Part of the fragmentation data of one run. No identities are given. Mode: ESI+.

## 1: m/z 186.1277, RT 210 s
125.9875:22 127.0889:17 128.9469:7 145.0994:54 145.9385:39 161.9723:26 163.0777:16 163.1132:100 163.9423:28 166.9862:14 168.1234:16 181.0258:14 186.1278:91

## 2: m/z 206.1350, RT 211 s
76.0753:16 158.9672:9 163.9532:7 170.1179:43 188.1270:28 206.1376:100

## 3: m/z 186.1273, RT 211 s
99.0625:18 103.0559:15 127.0983:31 135.9419:11 139.1158:11 140.0853:12 145.1034:95 147.0820:10 163.1131:37 163.1367:19 163.9311:18 167.1095:15 181.9483:10 186.1286:100

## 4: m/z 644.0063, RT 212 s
254.9626:100 321.9548:94 395.9995:90 423.9865:84 452.7639:74 530.8336:71 601.0560:80 604.8654:93

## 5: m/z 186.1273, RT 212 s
103.0584:14 127.0556:10 127.0919:11 128.0952:21 129.9549:17 143.0935:13 145.1031:70 145.9344:13 160.9944:9 163.1135:100 164.1157:10 165.1131:8 181.1185:19 181.9497:12

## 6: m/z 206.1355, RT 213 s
76.0538:5 102.0549:3 170.1185:4 188.1280:22 189.1109:2 206.1372:100

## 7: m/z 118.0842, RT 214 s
118.0475:11 118.0853:100

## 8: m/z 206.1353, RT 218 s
76.0736:5 102.0559:4 142.0910:4 170.1151:14 188.1257:6 206.1379:100

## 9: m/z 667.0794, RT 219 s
200.8887:8 246.9343:10 255.0027:8 267.0439:8 331.9553:9 342.7543:8 413.9798:7 435.9768:9 455.9972:11 475.9767:8 506.7529:8 540.0089:13 622.0273:100 623.0191:14

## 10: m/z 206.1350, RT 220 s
95.0503:5 102.0541:10 103.0756:4 125.9545:6 167.0217:5 170.1164:4 185.0834:9 188.1360:10 206.1378:100

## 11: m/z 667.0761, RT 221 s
212.9142:8 289.9406:9 311.9701:10 337.1067:10 435.9586:10 438.8452:8 475.9972:13 477.9789:9 540.0118:12 541.0131:10 621.9651:8 622.0291:100 623.0367:19 624.0495:8

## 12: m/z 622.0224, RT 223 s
227.9913:3 247.9304:2 268.9249:5 269.9358:5 289.9447:4 290.9312:6 333.9396:4 393.9825:4 455.9873:5 477.9851:8 532.9354:3 539.9961:10 558.0161:2 622.0304:100

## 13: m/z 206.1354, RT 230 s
76.0720:7 102.0598:6 158.1147:6 163.1095:5 170.1199:12 188.1279:12 188.2077:4 206.1376:100

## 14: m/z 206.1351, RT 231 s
94.0660:5 95.0474:7 102.0545:11 143.9952:3 170.1339:7 188.1243:13 206.1368:100

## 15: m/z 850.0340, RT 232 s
173.0479:27 228.1223:52 229.1072:28 330.1524:19 531.8514:24 623.8312:24 655.9783:34 719.0354:27 755.0451:34 791.4048:37 808.0242:100 809.0194:34 846.7610:42 850.0452:68

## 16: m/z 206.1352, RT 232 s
76.0739:5 125.9824:4 170.1175:12 177.1073:5 188.1266:12 206.1367:100

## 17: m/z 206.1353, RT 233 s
80.0345:1 102.0536:6 170.1165:8 186.9575:5 188.1277:11 206.1374:100

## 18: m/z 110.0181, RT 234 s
88.0054:16 88.5090:22 89.5082:38 98.5102:100 98.6558:10 98.7263:4 99.3152:4 110.0180:25

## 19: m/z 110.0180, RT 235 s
90.0059:92 90.9043:35 96.0106:52 98.0171:48 110.0196:100

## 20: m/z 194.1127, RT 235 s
80.9508:83 129.0231:100 136.0734:91 140.9508:68 152.9301:70 177.0374:81

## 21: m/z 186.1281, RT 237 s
87.0234:12 99.0631:22 127.0943:2 127.9790:20 143.0994:9 145.1021:98 146.0996:21 146.9601:3 163.1134:90 163.9376:15 164.1215:7 186.1286:100

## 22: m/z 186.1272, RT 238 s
75.0284:16 99.0601:26 100.0606:19 116.0515:5 127.0919:59 145.1022:50 145.9254:5 163.1115:100 164.1106:18

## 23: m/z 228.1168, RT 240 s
169.0057:4 186.9560:12 202.0620:6 209.1689:7 228.1173:100

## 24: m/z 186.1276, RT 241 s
96.9593:13 100.0604:16 127.0935:36 128.9421:8 141.9849:12 143.0854:14 145.1034:89 145.9340:17 146.1113:12 163.1131:100 163.9485:15 186.1302:45

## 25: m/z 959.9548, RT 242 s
120.0806:55 189.0677:57 235.1293:66 285.1393:52 429.0119:75 476.9712:52 641.3198:65 827.6644:68 927.1614:81 939.4717:76 948.4941:78 956.7336:91 957.5297:100 957.7703:91

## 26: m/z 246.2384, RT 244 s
168.0331:12 228.1683:5 246.2411:100

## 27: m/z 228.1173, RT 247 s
101.9402:6 145.9281:8 176.9709:5 181.9555:12 186.9591:7 187.9739:5 190.9574:7 228.1178:100

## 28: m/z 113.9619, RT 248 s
113.9621:18 114.0899:100

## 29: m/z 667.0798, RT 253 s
194.9546:9 228.1167:11 232.9156:11 238.9196:14 333.9441:10 443.7985:10 478.0015:10 486.9079:14 531.9039:12 540.0045:14 569.7415:11 612.1168:12 622.0261:100 623.0326:27

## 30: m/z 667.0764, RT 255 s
194.9359:9 246.9215:7 275.9648:9 401.9175:13 460.9282:7 501.9222:11 506.9572:14 540.0093:13 541.0060:10 590.2120:7 602.0146:10 621.9750:8 622.0365:100 623.0386:14

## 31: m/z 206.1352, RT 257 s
102.0557:1 170.1204:5 188.1273:13 206.1377:100

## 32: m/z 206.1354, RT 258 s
95.0466:1 103.0734:4 170.1147:1 174.1041:4 188.1013:5 188.1245:14 206.1387:100

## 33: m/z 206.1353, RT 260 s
76.0764:6 164.9829:3 170.1111:7 171.1116:3 175.1148:4 187.1165:4 188.1270:19 188.1775:3 189.1277:4 206.1370:100

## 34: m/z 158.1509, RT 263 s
102.0903:8 128.9482:3 139.0763:10 158.1523:100

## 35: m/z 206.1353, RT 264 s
76.0759:6 104.0746:10 188.1257:13 189.9869:4 201.9973:5 206.1347:100

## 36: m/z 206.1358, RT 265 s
76.0809:2 102.0513:3 114.0564:3 132.0723:3 188.1232:10 188.1504:5 189.1265:4 206.1382:100

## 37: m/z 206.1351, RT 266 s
80.9457:5 102.0457:5 113.0578:3 145.9324:4 170.1171:6 188.1273:15 206.1377:100

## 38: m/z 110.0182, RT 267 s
82.9945:100 90.1115:19 99.9477:80 110.0185:96

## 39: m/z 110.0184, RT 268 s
94.0640:33 99.0398:11 110.0217:100

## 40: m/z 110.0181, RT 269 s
90.0029:71 91.0338:7 110.0201:100

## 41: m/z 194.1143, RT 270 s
107.0508:23 135.0538:16 194.1169:100

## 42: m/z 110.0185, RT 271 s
87.0015:10 89.5058:100 98.5124:78 98.9977:5 99.5542:4 108.5154:12 110.0206:16

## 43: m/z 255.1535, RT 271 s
93.0667:31 149.1313:17 151.1500:19 153.0897:23 163.0647:5 173.1328:18 193.1511:26 195.1348:100 196.1428:52 210.9215:16 226.2179:22 236.9325:17 237.2446:24 239.2639:23

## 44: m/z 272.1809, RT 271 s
139.0750:13 149.1300:18 167.1409:26 195.1140:22 195.1365:20 195.1594:8 211.1263:7 215.0808:14 228.1056:16 230.0104:11 255.1551:100 256.1562:17 272.1849:3

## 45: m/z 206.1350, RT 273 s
76.0748:5 103.0580:5 103.0747:6 153.9573:3 168.9686:7 170.1170:17 188.1276:15 206.1368:100

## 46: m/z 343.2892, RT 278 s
140.0685:11 219.0896:15 228.1125:7 240.1691:3 240.2003:9 240.2312:100 240.2735:5 241.2358:21 260.0469:7 301.0759:6 306.1422:10 326.0166:8

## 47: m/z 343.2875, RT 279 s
140.0663:20 240.2293:100 241.2320:15 323.2002:23 327.0715:14 341.2694:9

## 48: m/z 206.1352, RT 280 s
76.0783:6 80.9510:6 102.0583:10 170.1168:19 188.1259:21 189.1268:11 206.1372:100

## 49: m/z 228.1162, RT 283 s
128.9507:8 145.0876:10 186.8318:5 186.9569:8 228.1158:100

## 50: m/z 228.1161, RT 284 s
173.9207:4 186.9594:7 191.9318:11 209.1490:8 228.1178:100

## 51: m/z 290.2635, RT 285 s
107.0805:16 142.0142:12 218.1871:16 226.0726:5 242.2420:7 244.0877:8 245.1282:7 258.7484:12 262.0934:11 290.2672:100

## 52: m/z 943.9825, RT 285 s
199.1856:28 215.1377:41 485.2459:30 503.7116:31 514.2806:30 552.2450:23 693.5812:23 753.9105:27 797.5976:25 813.4111:33 826.0001:26 931.1522:48 932.5119:28 943.9955:100

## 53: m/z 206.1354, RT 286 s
102.0592:2 103.0595:3 123.0106:3 170.1161:11 188.1263:2 206.1386:100

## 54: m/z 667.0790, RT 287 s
111.0204:24 189.9469:19 242.7850:17 288.9823:20 295.0544:22 391.9767:18 445.0259:19 475.9924:19 558.0265:26 586.9870:17 621.9735:16 622.0400:100 624.0330:26 625.3019:20

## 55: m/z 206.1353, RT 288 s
77.0800:4 102.0529:3 103.0595:4 144.0513:3 165.1098:3 170.1177:5 182.9794:4 188.1314:10 206.1370:100

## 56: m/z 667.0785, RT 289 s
186.9662:17 223.1400:15 269.9389:18 292.1105:18 335.1357:14 352.9399:18 427.9251:12 455.9279:14 460.0028:12 523.9677:11 558.0154:17 586.9977:15 622.0260:100 623.0343:24

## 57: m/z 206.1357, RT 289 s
76.0751:11 102.0528:7 154.0512:1 158.9632:8 170.1165:19 188.1308:10 206.1359:100

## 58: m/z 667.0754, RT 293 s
228.1242:11 228.9766:10 250.9342:10 254.1456:9 269.9364:10 353.1215:10 408.1826:10 417.9147:15 475.9998:19 517.9847:9 540.0035:9 621.9619:10 622.0299:100 623.0342:11

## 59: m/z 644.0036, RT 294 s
212.0812:76 295.9757:86 300.7233:68 310.7822:100 338.0262:31 347.8324:68 393.6991:53 438.9227:55 540.0696:46 547.0234:62 573.6804:71 595.9402:75 605.0007:73 642.4783:76

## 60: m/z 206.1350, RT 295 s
76.0750:5 86.0590:3 95.0462:5 112.9562:4 164.1065:4 170.1216:3 188.1236:12 206.1381:100

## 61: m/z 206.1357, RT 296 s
80.9476:3 103.0713:4 125.9883:3 170.1105:5 188.1258:14 189.1331:3 206.1376:100

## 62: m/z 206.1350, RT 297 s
102.0527:3 103.0597:8 103.0754:4 170.1171:7 178.9739:3 186.9520:2 188.1266:14 189.1303:3 206.1370:100

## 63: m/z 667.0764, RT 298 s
229.1127:13 293.1360:15 415.9685:16 421.1816:16 427.8969:13 475.9970:24 539.9941:15 554.5690:12 602.5758:12 605.1016:13 622.0253:100 623.0178:16 627.1625:18 665.2075:14

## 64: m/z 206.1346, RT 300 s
76.0759:6 102.0651:5 103.0801:4 170.1176:6 171.1168:4 188.1265:14 206.1381:100

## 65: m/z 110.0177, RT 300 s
77.9971:46 90.0082:87 96.9995:50 98.0132:100 98.9037:11 110.0200:69

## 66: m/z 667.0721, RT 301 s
189.9520:12 228.1224:15 265.9895:7 329.9580:11 351.9603:10 363.1335:14 373.9572:8 395.9606:11 476.0061:8 478.9933:8 611.0179:9 622.0294:100 635.4664:8 650.7662:12

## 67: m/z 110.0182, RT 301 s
82.0014:100 99.0108:12 110.0204:78

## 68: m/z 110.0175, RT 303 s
77.9973:21 89.5081:100 89.9796:18 90.5084:19 98.5105:60 98.6824:5 110.0170:38

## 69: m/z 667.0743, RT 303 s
170.9607:13 209.9520:17 294.3230:11 373.9746:16 392.0308:14 429.8684:13 443.1682:11 479.9502:15 484.8680:11 540.0209:12 567.2276:10 619.7209:11 622.0295:100 622.0806:11

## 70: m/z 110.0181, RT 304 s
90.0067:100 98.0126:15

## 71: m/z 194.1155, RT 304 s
113.9391:17 133.9684:17 135.0350:3 154.9660:25 192.0332:7 194.1134:100

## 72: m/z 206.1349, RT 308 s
76.0734:4 102.0539:8 127.0914:3 148.0853:3 170.1161:4 171.1172:2 188.1264:19 189.1354:2 206.1366:100

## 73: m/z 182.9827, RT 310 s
82.9416:6 97.9700:25 123.0974:9 127.9782:9 140.9968:10 141.9354:11 141.9580:100 143.0609:9 143.9951:8 155.9765:9 159.9682:33 172.0367:13 180.0222:7 182.9842:5

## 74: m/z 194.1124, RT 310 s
83.0217:100 135.0469:59 176.0655:73 189.9841:53

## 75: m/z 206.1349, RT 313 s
102.0507:2 170.1158:4 188.0058:4 188.1291:11 206.1364:100

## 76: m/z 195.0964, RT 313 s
113.9382:11 153.9501:13 167.0709:100 195.0995:79

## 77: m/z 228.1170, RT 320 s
111.1113:91 123.0791:19 124.9728:88 136.9491:75 146.9694:82 186.9493:77 211.2128:100

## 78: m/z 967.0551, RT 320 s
211.0994:7 229.9256:6 272.0814:6 312.9766:10 423.0063:7 472.8834:8 530.0200:9 565.9619:6 658.9987:10 922.0168:100 923.0172:19 924.0071:10 924.9993:6 963.6294:12

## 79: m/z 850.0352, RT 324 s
226.1187:29 244.0925:32 268.0708:26 351.2270:24 355.9865:21 397.0273:22 419.9567:28 487.2124:35 575.0174:31 651.3325:21 807.9976:100 808.0809:25 809.0020:36 850.0449:50

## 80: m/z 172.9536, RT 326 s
131.9281:100 132.0052:37 149.9389:5 150.9379:15 167.9508:27

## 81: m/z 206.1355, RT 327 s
101.9993:6 113.0620:4 128.9454:5 161.0831:3 170.1123:9 188.1273:22 206.1374:100

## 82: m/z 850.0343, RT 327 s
167.9240:29 217.0795:27 228.1092:25 230.1261:34 290.7966:32 395.7332:29 515.1320:31 562.0338:25 623.3563:28 631.4935:29 787.8757:25 807.9990:100 831.1946:40 847.0864:38

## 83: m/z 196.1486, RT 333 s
154.1113:6 155.0320:4 155.1227:18 172.9965:6 173.1355:25 183.8515:7 196.1515:100

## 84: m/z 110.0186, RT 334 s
81.9371:9 87.0047:18 98.0150:16 99.0125:27 110.0197:100

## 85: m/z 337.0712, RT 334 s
211.8769:13 233.9573:16 294.1451:13 295.1886:13 298.0338:12 304.0874:3 313.2072:9 331.2055:13 337.0719:100

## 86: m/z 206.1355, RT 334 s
76.0747:4 80.9494:5 102.0552:10 170.1124:5 188.1244:12 189.1245:5 192.0847:3 206.1378:100

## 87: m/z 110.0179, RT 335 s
90.9043:21 110.0197:100

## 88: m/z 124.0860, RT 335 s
115.9642:41 124.0865:100

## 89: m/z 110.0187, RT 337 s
87.0056:100 99.0112:11 110.0191:93

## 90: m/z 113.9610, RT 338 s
83.0590:61 96.0576:43 100.9425:52 103.9467:13 113.9627:100

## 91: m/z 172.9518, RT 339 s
90.9018:18 131.9296:100 149.9340:13 172.9545:24

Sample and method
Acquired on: maXis
Run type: blank
Study: skin swabs
